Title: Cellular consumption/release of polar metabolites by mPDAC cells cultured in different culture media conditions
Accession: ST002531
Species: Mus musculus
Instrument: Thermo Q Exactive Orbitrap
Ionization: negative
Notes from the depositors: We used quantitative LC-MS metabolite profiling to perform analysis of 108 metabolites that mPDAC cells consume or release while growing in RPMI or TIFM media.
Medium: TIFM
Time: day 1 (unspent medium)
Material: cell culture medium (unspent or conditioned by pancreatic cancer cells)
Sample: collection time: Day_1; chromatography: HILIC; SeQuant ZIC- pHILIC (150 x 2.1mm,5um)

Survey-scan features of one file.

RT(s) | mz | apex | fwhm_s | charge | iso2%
120 | 541.273 | 1.1e5 | 13 | - | -
120 | 91.041 | 1.0e5 | 21 | - | -
120 | 299.262 | 1.0e5 | 13 | - | -
120 | 264.922 | 1.0e5 | 20 | - | -
120 | 109.239 | 9.6e4 | 15 | - | -
120 | 105.986 | 9.6e4 | 19 | - | -
120 | 86.022 | 8.9e4 | 15 | - | -
120 | 75.796 | 8.5e4 | 9 | - | -
120 | 276.994 | 7.6e4 | 5 | - | -
120 | 78.090 | 6.7e4 | 16 | - | -
122 | 253.220 | 2.4e5 | 15 | - | -
122 | 321.177 | 2.2e5 | 14 | - | -
122 | 413.201 | 1.7e5 | 15 | - | -
122 | 294.402 | 1.5e5 | 17 | - | -
122 | 662.392 | 1.4e5 | 20 | - | -
122 | 255.269 | 1.3e5 | 15 | - | -
122 | 254.238 | 1.1e5 | 15 | - | -
122 | 159.418 | 1.0e5 | 15 | - | -
122 | 109.795 | 1.0e5 | 15 | - | -
122 | 360.120 | 9.9e4 | 19 | - | -
122 | 159.535 | 9.9e4 | 14 | - | -
122 | 152.924 | 9.8e4 | 22 | - | -
122 | 88.799 | 9.2e4 | 16 | - | -
122 | 81.197 | 8.6e4 | 16 | - | -
122 | 269.273 | 7.9e4 | 5 | - | -
122 | 85.251 | 7.3e4 | 16 | - | -
122 | 115.003 | 6.9e4 | 12 | - | -
123 | 297.246 | 2.4e5 | 17 | - | -
123 | 283.140 | 1.4e5 | 14 | - | -
123 | 283.222 | 1.4e5 | 9 | - | -
123 | 250.852 | 1.1e5 | 14 | - | -
123 | 271.230 | 1.1e5 | 15 | - | -
123 | 373.299 | 1.0e5 | 9 | - | -
123 | 89.206 | 1.0e5 | 17 | - | -
123 | 85.030 | 8.5e4 | 20 | - | -
123 | 158.589 | 8.1e4 | 10 | - | -
123 | 82.274 | 5.8e4 | 15 | - | -
124 | 396.282 | 1.8e5 | 21 | - | -
124 | 585.515 | 1.3e5 | 7 | - | -
124 | 168.991 | 1.1e5 | 10 | - | -
